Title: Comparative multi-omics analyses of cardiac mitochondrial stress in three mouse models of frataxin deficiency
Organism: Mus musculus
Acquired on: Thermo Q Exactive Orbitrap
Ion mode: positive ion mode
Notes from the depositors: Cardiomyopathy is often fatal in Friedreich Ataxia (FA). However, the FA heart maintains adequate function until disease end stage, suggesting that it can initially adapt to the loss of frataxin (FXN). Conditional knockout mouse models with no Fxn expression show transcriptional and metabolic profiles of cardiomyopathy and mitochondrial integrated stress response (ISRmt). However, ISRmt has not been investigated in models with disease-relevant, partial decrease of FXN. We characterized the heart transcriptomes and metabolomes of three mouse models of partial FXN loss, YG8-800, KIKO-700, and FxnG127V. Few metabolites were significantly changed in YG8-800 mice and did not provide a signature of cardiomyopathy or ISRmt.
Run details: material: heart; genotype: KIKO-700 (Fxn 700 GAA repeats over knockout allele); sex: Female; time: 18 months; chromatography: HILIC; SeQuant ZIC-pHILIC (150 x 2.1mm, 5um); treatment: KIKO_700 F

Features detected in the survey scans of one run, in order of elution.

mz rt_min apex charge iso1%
623.304 10.07 1.2e5 - -
675.328 10.07 1.1e5 - -
132.109 10.09 3.0e5 - -
754.374 10.09 2.7e5 - -
102.066 10.13 2.2e5 - -
184.090 10.13 1.5e5 - -
929.984 10.13 9.1e4 - -
112.051 10.15 3.2e5 - -
376.176 10.15 2.2e5 - -
547.253 10.15 2.0e5 - -
416.185 10.15 1.3e5 - -
139.123 10.15 1.1e5 - -
154.005 10.15 1.1e5 - -
201.117 10.15 9.0e4 - -
390.141 10.15 8.9e4 - -
183.062 10.15 7.9e4 - -
74.060 10.17 3.0e5 - -
215.223 10.17 1.9e5 - -
144.102 10.17 1.1e5 - -
129.102 10.17 8.8e4 - -
645.285 10.17 8.5e4 - -
231.094 10.17 5.9e4 - -
440.184 10.17 4.5e4 - -
190.130 10.19 3.7e5 - -
383.147 10.19 2.7e5 - -
139.018 10.19 1.8e5 - -
166.052 10.19 1.6e5 - -
127.032 10.19 1.3e5 - -
307.110 10.19 1.1e5 - -
128.143 10.19 1.0e5 - -
91.052 10.19 9.0e4 - -
514.217 10.19 7.3e4 - -
155.093 10.19 6.5e4 - -
111.092 10.19 5.9e4 - -
85.028 10.19 5.3e4 - -
420.151 10.19 3.4e4 - -
176.041 10.21 2.1e5 - -
180.087 10.21 1.8e5 - -
160.133 10.21 1.7e5 - -
132.109 10.21 1.4e5 - -
150.055 10.21 1.2e5 - -
272.018 10.21 1.2e5 - -
325.154 10.21 8.0e4 - -
215.158 10.21 7.9e4 - -
300.098 10.21 6.1e4 - -
274.013 10.21 3.6e4 - -
200.041 10.23 2.0e5 - -
400.109 10.23 2.0e5 - -
287.146 10.23 1.8e5 - -
228.054 10.23 1.1e5 - -
114.055 10.23 8.3e4 - -
124.024 10.23 5.8e4 - -
288.087 10.23 3.3e4 - -
291.022 10.25 2.9e5 - -
105.042 10.25 2.4e5 - -
262.140 10.25 2.0e5 - -
213.072 10.25 1.8e5 - -
188.102 10.25 7.6e4 - -
229.050 10.25 7.4e4 - -
238.067 10.25 6.9e4 - -
666.132 10.25 6.4e4 - -
163.050 10.25 5.6e4 - -
112.087 10.25 5.6e4 - -
254.045 10.25 4.8e4 - -
140.011 10.27 2.5e5 - -
227.125 10.27 2.1e5 - -
234.077 10.27 1.4e5 - -
114.072 10.27 1.1e5 - -
230.140 10.27 9.1e4 - -
203.223 10.27 9.0e4 - -
336.105 10.27 8.2e4 - -
230.027 10.27 8.0e4 - -
115.095 10.27 6.7e4 - -
177.124 10.27 6.7e4 - -
251.185 10.27 6.2e4 - -
186.034 10.27 5.5e4 - -
116.107 10.27 4.8e4 - -
100.039 10.27 4.7e4 - -
117.066 10.27 4.6e4 - -
251.031 10.27 4.1e4 - -
150.058 10.27 3.9e4 - -
374.052 10.27 3.8e4 - -
169.986 10.29 2.3e5 - -
157.074 10.29 2.0e5 - -
225.072 10.29 1.9e5 - -
356.078 10.29 1.7e5 - -
173.021 10.29 1.6e5 - -
208.075 10.29 1.3e5 - -
156.070 10.29 1.3e5 - -
156.072 10.29 1.2e5 - -
165.114 10.29 8.6e4 - -
162.076 10.29 8.4e4 - -
184.097 10.29 8.1e4 - -
98.984 10.29 7.2e4 - -
248.170 10.29 7.0e4 - -
304.175 10.29 6.2e4 - -
164.067 10.29 6.2e4 - -
131.118 10.29 6.1e4 - -
85.028 10.29 4.9e4 - -
203.114 10.29 4.9e4 - -
88.087 10.29 4.3e4 - -
172.097 10.29 4.3e4 - -
348.070 10.29 4.2e4 - -
137.059 10.29 3.8e4 - -
116.073 10.29 3.7e4 - -
146.165 10.32 2.9e5 - -
185.056 10.32 1.4e5 - -
119.090 10.32 1.2e5 - -
72.081 10.32 7.9e4 - -
182.081 10.32 7.6e4 - -
337.100 10.32 7.3e4 - -
86.071 10.32 6.0e4 - -
177.066 10.32 5.1e4 - -
168.066 10.32 4.9e4 - -
239.139 10.32 4.9e4 - -
106.086 10.32 4.9e4 - -
201.123 10.32 4.8e4 - -
513.126 10.32 4.7e4 - -
194.102 10.32 4.3e4 - -
178.123 10.32 3.6e4 - -
160.108 10.32 3.6e4 - -
203.126 10.32 3.4e4 - -
204.123 10.34 2.7e5 - -
610.086 10.34 2.4e5 - -
465.099 10.34 2.4e5 - -
229.155 10.34 1.8e5 - -
246.181 10.34 1.6e5 - -
248.126 10.34 1.3e5 - -
144.982 10.34 8.8e4 - -
227.061 10.34 7.7e4 - -
296.116 10.34 7.4e4 - -
153.033 10.34 7.4e4 - -
152.082 10.34 7.1e4 - -
507.121 10.34 7.0e4 - -
155.082 10.34 6.8e4 - -
135.055 10.34 6.0e4 - -
166.098 10.34 5.7e4 - -
199.039 10.34 5.5e4 - -
372.072 10.34 4.9e4 - -
198.124 10.34 4.3e4 - -
108.011 10.36 3.2e5 - -
485.071 10.36 2.9e5 - -
775.075 10.36 1.3e5 - -
735.101 10.36 1.2e5 - -
149.060 10.36 8.5e4 - -
249.110 10.36 8.4e4 - -
103.087 10.36 8.3e4 - -
860.115 10.36 7.5e4 - -
322.107 10.36 7.5e4 - -
296.097 10.36 7.4e4 - -
525.044 10.36 6.8e4 - -
170.092 10.36 6.8e4 - -
164.144 10.36 6.0e4 - -
360.056 10.36 4.8e4 - -
180.066 10.36 4.0e4 - -
760.219 10.36 4.0e4 - -
178.050 10.36 3.8e4 - -
172.116 10.36 3.8e4 - -
235.042 10.38 3.7e5 - -
270.118 10.38 1.4e5 - -
189.123 10.38 1.2e5 - -
282.119 10.38 8.5e4 - -
143.082 10.38 7.4e4 - -
358.197 10.38 7.4e4 - -
192.087 10.38 6.9e4 - -
139.087 10.38 6.6e4 - -
259.191 10.38 6.1e4 - -
168.123 10.38 5.6e4 - -
204.995 10.38 5.3e4 - -
161.092 10.38 5.2e4 - -
225.196 10.38 4.7e4 - -
105.074 10.38 4.4e4 - -
84.044 10.40 3.3e5 - -
112.023 10.40 1.6e5 - -
822.116 10.40 1.6e5 - -
273.018 10.40 1.3e5 - -
279.093 10.40 1.0e5 - -
92.016 10.40 9.6e4 - -
252.144 10.40 9.3e4 - -
185.165 10.40 9.3e4 - -
252.108 10.40 8.3e4 - -
259.093 10.40 7.7e4 - -
230.186 10.40 7.5e4 - -
232.042 10.40 7.2e4 - -
117.102 10.40 5.1e4 - -
190.108 10.42 1.3e5 - -
879.109 10.42 1.3e5 - -
180.160 10.42 1.0e5 - -
116.143 10.42 9.8e4 - -
190.050 10.42 8.9e4 - -
234.097 10.42 8.7e4 - -
697.102 10.44 2.9e5 2 45
349.118 10.44 2.5e5 - -
251.050 10.44 2.2e5 - -
213.099 10.44 2.0e5 - -
287.049 10.44 1.9e5 - -
270.010 10.44 1.6e5 - -
884.624 10.44 1.4e5 - -
758.221 10.44 1.1e5 1 43
504.064 10.46 3.6e5 - -
330.010 10.46 2.8e5 - -
213.142 10.46 2.5e5 - -
189.031 10.46 2.1e5 - -
215.066 10.46 2.1e5 - -
398.021 10.46 1.5e5 - -
947.132 10.46 6.2e4 - -
167.041 10.47 3.6e5 - -
398.033 10.47 3.5e5 - -
202.123 10.47 3.0e5 - -
167.056 10.47 2.9e5 - -
147.064 10.47 2.8e5 - -
413.998 10.47 2.4e5 - -
630.075 10.47 2.1e5 - -
128.013 10.47 2.0e5 - -
147.056 10.47 1.9e5 - -
128.045 10.47 1.8e5 - -
190.119 10.47 1.6e5 - -
144.048 10.47 1.5e5 - -
345.078 10.47 1.5e5 - -
955.644 10.47 8.4e4 - -
110.007 10.47 5.9e4 - -
149.038 10.49 3.6e5 - -
167.043 10.49 3.1e5 - -
168.048 10.49 2.8e5 - -
144.046 10.49 2.5e5 - -
447.347 10.49 1.9e5 - -
830.629 10.49 1.6e5 1 38
759.609 10.49 1.6e5 - -
648.064 10.49 1.5e5 - -
255.028 10.49 6.6e4 - -
130.042 10.51 3.0e5 - -
395.074 10.51 2.0e5 - -
239.081 10.51 1.7e5 - -
130.056 10.53 2.6e5 - -
505.059 10.53 2.2e5 - -
645.104 10.53 1.5e5 - -
698.100 10.53 1.5e5 - -
644.109 10.53 7.8e4 - -
169.053 10.55 3.1e5 - -
126.367 10.55 2.3e5 - -
139.050 10.55 1.7e5 - -
233.113 10.55 1.6e5 - -
71.902 10.55 4.4e4 - -
80.964 10.57 3.6e5 - -
111.055 10.57 2.9e5 - -
810.133 10.57 2.2e5 - -
959.672 10.57 2.1e5 - -
769.122 10.57 1.8e5 - -
126.038 10.59 2.6e5 - -
86.060 10.59 2.0e5 - -
152.070 10.59 1.8e5 - -
292.139 10.59 6.9e4 - -
114.070 10.61 2.4e5 - -
137.071 10.61 1.8e5 - -
314.032 10.61 1.6e5 - -
100.050 10.61 1.5e5 - -
87.044 10.61 1.3e5 - -
213.160 10.61 7.2e4 - -
130.061 10.63 1.8e5 - -
166.087 10.65 1.7e5 - -
153.066 10.65 1.2e5 - -
112.039 10.65 1.2e5 - -
668.190 10.65 1.2e5 - -
294.060 10.65 1.1e5 - -
136.022 10.65 1.0e5 - -
229.067 10.65 9.7e4 - -
129.066 10.67 3.7e5 - -
310.038 10.67 1.3e5 - -
229.228 10.67 1.3e5 - -
960.671 10.67 1.2e5 - -
166.052 10.67 1.1e5 - -
230.140 10.67 1.1e5 - -
185.165 10.67 1.0e5 - -
190.050 10.67 9.8e4 - -
241.227 10.67 9.5e4 - -
127.062 10.67 9.2e4 - -
131.163 10.67 9.2e4 - -
310.113 10.67 8.6e4 - -
918.219 10.67 4.6e4 - -
259.191 10.67 4.5e4 - -
279.093 10.69 1.1e5 - -
274.092 10.69 9.0e4 - -
80.049 10.69 8.3e4 - -
793.204 10.69 7.1e4 - -
152.057 10.69 7.0e4 - -
185.092 10.69 6.1e4 - -
773.078 10.71 3.1e5 1 25
154.134 10.71 1.7e5 - -
174.128 10.71 1.6e5 - -
543.175 10.71 1.5e5 - -
228.232 10.71 1.4e5 - -
160.133 10.71 1.2e5 - -
195.032 10.71 1.2e5 - -
147.038 10.71 9.9e4 - -
139.123 10.71 8.3e4 - -
164.143 10.71 8.2e4 - -
267.076 10.71 7.7e4 - -
155.081 10.71 7.5e4 - -
168.066 10.71 6.7e4 - -
760.220 10.71 6.0e4 - -
146.166 10.73 1.5e5 - -
229.155 10.73 1.5e5 - -
794.131 10.73 1.0e5 - -
208.075 10.73 8.5e4 - -
184.097 10.73 8.3e4 - -
252.144 10.73 7.8e4 - -
120.056 10.73 7.5e4 - -
248.170 10.73 6.7e4 - -
435.053 10.73 5.9e4 - -
154.061 10.73 5.7e4 - -
141.102 10.73 5.7e4 - -
333.086 10.73 5.5e4 - -
260.135 10.75 2.9e5 - -
201.054 10.75 1.7e5 - -
544.103 10.75 1.4e5 - -
140.002 10.75 1.4e5 - -
225.072 10.75 1.2e5 - -
358.197 10.75 1.1e5 - -
419.088 10.75 8.8e4 - -
158.165 10.75 7.5e4 - -
105.074 10.75 7.5e4 - -
227.125 10.75 7.5e4 - -
291.155 10.75 6.5e4 - -
154.005 10.75 5.9e4 - -
225.196 10.75 5.3e4 - -
420.332 10.75 4.2e4 - -
178.086 10.75 3.9e4 - -
194.118 10.77 2.1e5 - -
114.063 10.77 1.5e5 - -
508.105 10.77 1.2e5 - -
258.075 10.77 1.1e5 - -
203.114 10.77 1.1e5 - -
225.054 10.77 1.0e5 - -
79.029 10.77 9.5e4 - -
304.150 10.77 8.2e4 - -
154.050 10.77 7.7e4 - -
296.116 10.77 6.0e4 - -
149.023 10.77 5.7e4 - -
279.130 10.77 5.1e4 - -
362.166 10.77 4.8e4 - -
159.100 10.77 4.1e4 - -
914.147 10.79 3.0e5 1 35
367.121 10.79 1.6e5 - -
247.129 10.79 1.5e5 - -
246.080 10.79 1.4e5 - -
291.119 10.79 1.2e5 - -
182.032 10.79 1.2e5 - -
170.058 10.79 1.0e5 - -
333.177 10.79 1.0e5 - -
936.127 10.79 1.0e5 - -
387.198 10.79 9.6e4 - -
215.223 10.79 9.2e4 - -
170.040 10.79 7.5e4 - -
169.986 10.79 7.4e4 - -
147.097 10.79 6.9e4 - -
223.058 10.79 6.9e4 - -
264.050 10.79 6.8e4 - -
148.097 10.79 6.4e4 - -
610.184 10.79 6.1e4 - -
119.060 10.79 5.7e4 - -
186.185 10.79 5.0e4 - -
851.639 10.79 4.3e4 - -
186.088 10.79 4.0e4 - -
185.021 10.79 3.9e4 - -
170.081 10.79 3.7e4 - -
358.164 10.81 1.5e5 - -
132.082 10.81 1.3e5 - -
132.071 10.81 1.2e5 - -
114.070 10.81 1.2e5 - -
382.172 10.81 1.1e5 - -
368.157 10.81 8.9e4 - -
296.098 10.81 8.9e4 - -
273.108 10.81 7.4e4 - -
183.087 10.81 7.3e4 - -
183.062 10.81 7.0e4 - -
343.165 10.81 6.8e4 - -
132.084 10.81 5.9e4 - -
216.087 10.81 5.2e4 - -
190.026 10.81 5.0e4 - -
128.082 10.81 5.0e4 - -
296.022 10.81 3.7e4 - -
73.788 10.83 2.6e5 - -
811.112 10.83 1.7e5 1 32
187.072 10.83 1.1e5 - -
737.613 10.83 1.1e5 - -
288.119 10.83 1.0e5 - -
127.050 10.83 7.1e4 - -
145.097 10.83 7.1e4 - -
831.152 10.83 5.1e4 - -
337.197 10.83 5.0e4 - -
322.107 10.83 4.2e4 - -
116.034 10.85 2.9e5 - -
349.118 10.85 2.8e5 - -
73.901 10.85 1.4e5 - -
157.061 10.85 9.2e4 - -
132.081 10.85 8.5e4 - -
134.058 10.85 8.1e4 - -
106.086 10.85 6.9e4 - -
329.149 10.85 6.3e4 - -
150.058 10.85 3.4e4 - -
